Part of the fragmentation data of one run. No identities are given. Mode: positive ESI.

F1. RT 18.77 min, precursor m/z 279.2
(267.1 4)
(265.0 4)
(262.1 10)
(261.2 31)
(260.1 10)
(259.1 53)
(258.2 4)
(251.0 5)
(250.1 4)
(249.4 5)
(245.3 4)
(244.1 3)
(243.1 14)
(242.2 11)
(240.8 4)
(235.2 10)
(231.1 3)
(223.1 29)
(221.0 20)
(220.0 5)
(219.0 100)
(217.2 12)
(204.9 9)
(203.1 15)
(201.9 4)
(201.0 58)

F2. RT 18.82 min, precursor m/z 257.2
(257.1 26)
(243.1 20)
(241.1 8)
(240.0 35)
(239.1 7)
(238.0 100)
(237.0 70)
(236.3 5)
(228.0 38)
(227.2 8)
(220.1 8)
(219.1 52)
(215.0 57)
(213.0 14)
(211.1 16)
(207.0 24)
(201.2 18)

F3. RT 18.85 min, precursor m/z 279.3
(265.8 13)
(264.0 3)
(262.2 6)
(261.0 65)
(260.1 5)
(259.1 23)
(249.3 13)
(243.2 5)
(241.1 4)
(236.1 5)
(234.9 12)
(231.3 4)
(222.1 3)
(221.0 15)
(220.0 12)
(219.0 100)
(217.0 9)
(214.2 6)
(213.6 6)
(209.0 5)
(205.0 7)
(201.0 31)

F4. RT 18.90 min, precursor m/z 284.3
(271.1 6)
(267.2 21)
(266.1 19)
(265.1 100)
(263.9 17)
(255.3 4)
(250.9 4)
(249.1 12)
(247.2 26)
(240.1 5)
(239.0 8)
(237.3 3)
(236.1 4)
(233.1 6)
(229.1 20)
(221.1 5)
(215.1 4)
(210.9 14)
(202.0 7)
(200.9 25)

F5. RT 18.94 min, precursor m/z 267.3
(249.2 100)
(248.1 11)
(247.0 17)
(235.0 9)
(233.3 13)
(231.2 10)
(230.7 12)
(229.2 8)
(223.1 5)
(211.1 10)
(209.1 15)
(207.1 9)

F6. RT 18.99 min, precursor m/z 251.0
(240.7 3)
(234.2 10)
(233.1 80)
(231.8 6)
(231.1 100)
(222.1 6)
(221.3 6)
(215.0 10)
(214.1 8)
(208.9 4)
(205.1 12)

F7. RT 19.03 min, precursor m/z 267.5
(265.9 5)
(250.1 10)
(249.2 100)
(248.3 11)
(247.1 19)
(235.0 15)
(229.1 3)
(222.0 4)
(211.0 5)
(207.1 8)
(205.0 4)
(201.1 4)

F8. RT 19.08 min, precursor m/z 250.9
(251.1 3)
(235.1 10)
(234.1 7)
(233.4 7)
(233.0 26)
(232.2 42)
(231.1 100)
(224.0 3)
(221.1 5)
(214.9 7)
(213.0 13)
(210.4 12)
(209.1 15)
(208.2 3)
(206.0 16)
(205.4 6)
(205.0 13)
(203.1 3)

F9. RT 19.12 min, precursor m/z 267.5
(250.1 4)
(249.2 100)
(247.2 12)
(235.0 4)
(231.2 5)
(227.1 3)
(225.0 3)
(224.1 4)
(211.0 7)
(209.9 3)
(209.1 6)
(208.3 10)
(207.0 5)

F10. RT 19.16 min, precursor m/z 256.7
(257.0 18)
(253.6 15)
(253.0 11)
(244.0 16)
(243.4 24)
(240.1 4)
(239.2 34)
(238.1 17)
(237.1 100)
(228.0 19)
(227.0 63)
(226.0 4)
(225.0 22)
(220.2 29)
(219.2 38)
(217.4 3)
(214.9 4)
(214.1 5)
(212.4 11)
(210.0 6)
(209.0 27)
(204.9 4)

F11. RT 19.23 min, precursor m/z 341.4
(339.0 6)
(329.7 6)
(325.1 5)
(324.3 49)
(323.4 5)
(322.2 26)
(321.4 27)
(308.9 4)
(308.2 16)
(306.8 4)
(304.5 36)
(293.3 8)
(287.5 32)
(286.1 36)
(285.3 100)
(273.1 9)
(267.4 3)
(267.0 27)
(249.1 4)
(241.2 10)
(215.1 17)
(211.9 16)
(207.1 23)
(201.4 4)

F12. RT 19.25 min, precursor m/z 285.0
(281.3 13)
(268.5 19)
(268.0 9)
(267.1 63)
(266.2 18)
(265.4 37)
(265.1 100)
(255.1 32)
(247.9 8)
(247.1 44)
(243.0 14)
(240.9 9)
(240.2 30)
(233.7 9)
(229.3 20)
(228.1 9)
(226.9 26)
(226.0 5)
(225.1 6)
(222.9 8)
(215.1 12)
(209.2 13)
(202.0 10)
(201.1 49)

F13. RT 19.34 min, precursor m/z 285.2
(285.6 17)
(284.9 20)
(279.4 3)
(274.5 7)
(268.5 4)
(268.2 16)
(267.2 10)
(266.4 5)
(265.9 18)
(265.2 100)
(257.1 23)
(255.1 6)
(251.8 15)
(248.2 9)
(247.1 82)
(240.2 3)
(237.0 11)
(229.1 22)
(226.1 9)
(221.1 7)
(215.1 18)
(213.0 4)
(209.2 20)
(205.1 30)
(201.1 33)

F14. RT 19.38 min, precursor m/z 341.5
(335.6 11)
(329.0 8)
(325.2 27)
(324.6 30)
(323.2 45)
(322.5 18)
(321.2 92)
(313.4 14)
(307.9 9)
(307.2 13)
(305.2 57)
(303.2 7)
(299.0 13)
(293.4 14)
(285.1 100)
(282.3 9)
(279.3 9)
(278.3 9)
(267.3 74)
(265.2 24)
(263.0 13)
(249.1 22)
(248.0 9)
(226.2 40)
(215.7 8)
(214.9 21)
(207.2 16)
(201.1 9)

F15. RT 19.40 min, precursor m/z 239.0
(229.1 7)
(221.1 49)
(219.0 23)
(210.2 5)
(209.1 100)
(206.1 10)
(203.2 5)
(201.2 8)

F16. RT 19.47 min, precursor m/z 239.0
(221.1 52)
(220.0 5)
(219.0 28)
(210.1 17)
(209.1 100)
(206.9 5)
(203.2 18)
(202.1 8)

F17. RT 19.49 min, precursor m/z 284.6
(284.3 4)
(268.1 7)
(267.2 30)
(266.0 63)
(265.2 100)
(264.2 8)
(257.2 49)
(255.1 4)
(251.0 3)
(249.4 10)
(248.3 16)
(247.1 62)
(246.2 11)
(243.0 5)
(237.2 5)
(228.9 21)
(228.2 8)
(227.1 21)
(225.2 6)
(222.8 58)
(219.2 21)
(215.1 9)
(213.1 56)
(211.3 5)
(209.2 47)
(205.1 14)
(201.0 60)

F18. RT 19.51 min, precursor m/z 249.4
(232.2 16)
(231.3 7)
(231.0 94)
(230.0 15)
(229.5 14)
(229.1 100)
(220.8 18)
(219.1 9)
(217.9 8)
(213.2 26)
(206.7 16)
(203.1 20)
(202.1 3)

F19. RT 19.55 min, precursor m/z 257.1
(257.1 66)
(255.0 4)
(243.9 5)
(242.1 11)
(239.4 13)
(239.0 74)
(238.3 74)
(237.1 100)
(235.9 35)
(227.1 17)
(225.0 4)
(223.0 24)
(221.0 15)
(220.0 12)
(219.2 98)
(218.3 19)
(215.2 12)
(214.8 42)
(212.9 41)
(211.1 7)
(209.0 65)
(201.1 17)
(200.1 32)

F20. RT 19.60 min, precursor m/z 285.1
(269.2 10)
(267.2 100)
(266.2 33)
(265.2 65)
(261.1 8)
(257.2 8)
(255.2 7)
(249.0 11)
(248.2 18)
(247.1 18)
(244.1 43)
(242.1 50)
(240.3 47)
(239.0 11)
(226.0 18)
(225.2 10)
(223.9 6)
(223.2 36)
(219.2 22)
(215.1 14)
(212.1 9)
(211.0 29)
(210.2 5)
(207.1 7)
(206.2 37)
(204.0 6)
(203.1 5)
(200.8 5)

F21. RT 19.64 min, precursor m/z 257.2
(241.2 4)
(239.9 69)
(239.0 49)
(238.1 56)
(237.1 100)
(229.2 16)
(228.1 14)
(227.0 43)
(224.8 19)
(219.2 67)
(215.1 39)
(212.9 24)
(211.3 8)
(208.1 28)
(203.1 11)

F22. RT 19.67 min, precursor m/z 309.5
(309.5 8)
(307.3 41)
(295.6 5)
(295.3 27)
(294.6 8)
(293.1 19)
(291.1 56)
(290.0 19)
(288.8 17)
(285.2 4)
(279.8 18)
(270.0 3)
(265.2 10)
(263.1 8)
(253.1 14)
(252.0 9)
(249.0 100)
(248.1 4)
(235.1 13)
(225.0 17)
(223.2 8)
(221.9 26)
(221.0 37)
(219.0 23)
(214.9 5)
(209.2 3)
(207.1 33)
(203.0 17)

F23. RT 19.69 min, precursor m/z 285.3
(285.2 17)
(269.3 5)
(268.1 3)
(267.2 30)
(266.4 6)
(265.2 100)
(255.1 9)
(251.4 4)
(250.6 4)
(249.2 4)
(248.1 31)
(247.2 21)
(244.2 12)
(243.1 9)
(241.2 10)
(240.2 18)
(237.1 10)
(232.2 10)
(223.2 4)
(215.3 6)
(213.9 13)
(211.2 11)
(210.2 4)
(209.1 11)
(202.0 8)
(201.3 16)

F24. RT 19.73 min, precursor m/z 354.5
(339.1 3)
(337.4 5)
(336.4 5)
(335.0 7)
(334.1 5)
(333.2 12)
(332.6 22)
(332.1 50)
(331.3 100)
(330.1 9)
(329.5 17)
(315.2 5)
(314.5 5)
(313.9 12)
(313.4 18)
(295.3 7)

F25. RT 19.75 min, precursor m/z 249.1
(232.1 6)
(231.0 100)
(229.0 20)
(224.9 4)
(221.1 27)
(219.3 5)
(213.2 56)
(212.1 11)
(211.0 5)
(203.1 10)
(202.0 6)
(201.2 11)

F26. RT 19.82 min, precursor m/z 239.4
(239.1 4)
(228.0 4)
(223.1 5)
(222.0 8)
(221.1 56)
(220.0 9)
(219.1 33)
(216.9 5)
(211.1 7)
(210.1 27)
(209.1 100)
(208.1 5)
(206.9 5)
(201.2 14)

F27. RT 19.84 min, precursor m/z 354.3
(335.4 8)
(334.0 6)
(333.0 7)
(332.5 20)
(332.1 37)
(331.4 100)
(329.4 18)
(314.9 5)
(314.3 9)
(313.3 20)

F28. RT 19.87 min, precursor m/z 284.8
(283.0 5)
(280.7 5)
(268.1 15)
(267.3 27)
(266.1 52)
(265.4 12)
(265.2 100)
(264.1 15)
(257.2 12)
(249.4 13)
(248.1 19)
(247.3 26)
(246.1 26)
(242.9 20)
(240.1 6)
(239.4 19)
(237.0 6)
(235.2 13)
(227.1 34)
(223.1 10)
(217.2 6)
(215.1 37)
(213.1 4)
(209.8 9)
(208.7 4)
(207.9 11)
(205.2 15)
(200.9 6)

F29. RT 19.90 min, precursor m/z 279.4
(262.1 7)
(261.2 7)
(260.2 7)
(259.2 13)
(253.2 4)
(243.1 16)
(241.0 4)
(237.2 4)
(231.2 5)
(223.1 5)
(221.1 16)
(218.9 100)
(217.1 8)
(207.1 5)
(203.2 5)
(202.1 4)
(201.1 5)

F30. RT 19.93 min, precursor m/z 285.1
(285.2 13)
(281.2 17)
(268.3 12)
(267.5 12)
(267.1 43)
(266.1 18)
(265.2 100)
(263.0 9)
(255.2 18)
(254.5 4)
(248.9 13)
(248.1 5)
(247.1 44)
(244.0 9)
(241.2 9)
(240.2 35)
(237.3 8)
(232.7 32)
(229.1 9)
(225.2 55)
(223.1 17)
(219.3 28)
(215.1 26)
(209.2 22)
(206.1 17)
(205.2 6)
(202.1 4)
(201.2 32)

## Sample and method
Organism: Glutamicibacter arilaitensis
Mass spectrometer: impact
Preparation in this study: XAD16 resin extraction, back-extracted with DCM:MeOH 50:50, C18 SPE step gradient into fractions, analysed by LC-MS/MS on a qTOF (Bruker impact).
Setting: large scale culture
Strain: JB182
Medium: 10% liquid cheese curd medium
Treatment: untreated (no desferrioxamine)
Title: fractionated extractions JB182 qTOF Fractions D E F
MassIVE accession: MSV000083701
